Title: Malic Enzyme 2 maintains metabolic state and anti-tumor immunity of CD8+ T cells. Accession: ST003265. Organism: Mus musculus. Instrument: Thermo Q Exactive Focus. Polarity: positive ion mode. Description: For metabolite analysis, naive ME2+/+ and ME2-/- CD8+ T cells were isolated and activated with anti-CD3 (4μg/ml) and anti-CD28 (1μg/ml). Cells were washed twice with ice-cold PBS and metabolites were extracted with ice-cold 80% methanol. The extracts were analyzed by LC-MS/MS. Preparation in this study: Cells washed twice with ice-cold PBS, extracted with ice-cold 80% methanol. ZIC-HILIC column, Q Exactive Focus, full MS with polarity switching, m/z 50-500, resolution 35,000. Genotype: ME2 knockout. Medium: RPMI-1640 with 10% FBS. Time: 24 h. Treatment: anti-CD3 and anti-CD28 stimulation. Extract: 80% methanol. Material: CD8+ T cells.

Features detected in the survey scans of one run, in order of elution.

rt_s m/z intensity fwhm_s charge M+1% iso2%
172 518.311 1.3e5 12 - - -
173 796.542 2.1e6 10 1 52 16
173 172.133 7.4e5 15 - - -
173 415.197 2.8e5 11 - - -
173 867.371 2.0e5 15 - - -
173 938.453 1.7e5 24 - - -
173 462.275 1.5e5 8 - - -
173 423.228 1.5e5 7 - - -
173 266.152 1.3e5 7 - - -
173 357.059 1.3e5 15 - - -
173 296.121 1.3e5 5 - - -
173 607.149 1.2e5 5 - - -
173 455.174 1.2e5 13 - - -
173 435.246 1.2e5 5 - - -
173 297.133 1.1e5 15 - - -
173 855.585 1.1e5 6 - - -
174 216.196 3.9e5 10 - - -
174 527.403 2.7e5 5 - - -
174 455.165 2.4e5 15 - - -
174 255.159 2.0e5 8 - - -
174 773.445 1.1e5 7 - - -
175 851.397 4.3e5 12 1 50 -
175 244.227 1.1e5 9 - - -
176 114.037 1.3e6 6 - - -
176 189.069 6.2e5 5 - - -
176 841.370 4.7e5 5 1 51 -
176 549.416 4.4e5 5 2 51 -
176 187.144 3.4e5 5 - - -
176 367.132 3.4e5 13 - - -
176 810.556 2.5e5 10 - - -
176 735.151 2.4e5 4 - - -
176 286.249 1.8e5 10 - - -
176 199.169 1.7e5 20 - - -
176 170.117 1.4e5 21 - - -
176 215.183 1.2e5 17 - - -
177 146.980 1.5e6 5 - - -
177 352.132 1.2e6 5 1 21 -
177 379.070 1.1e6 5 1 22 -
177 451.314 9.7e5 5 2 39 -
177 373.062 9.0e5 6 1 17 -
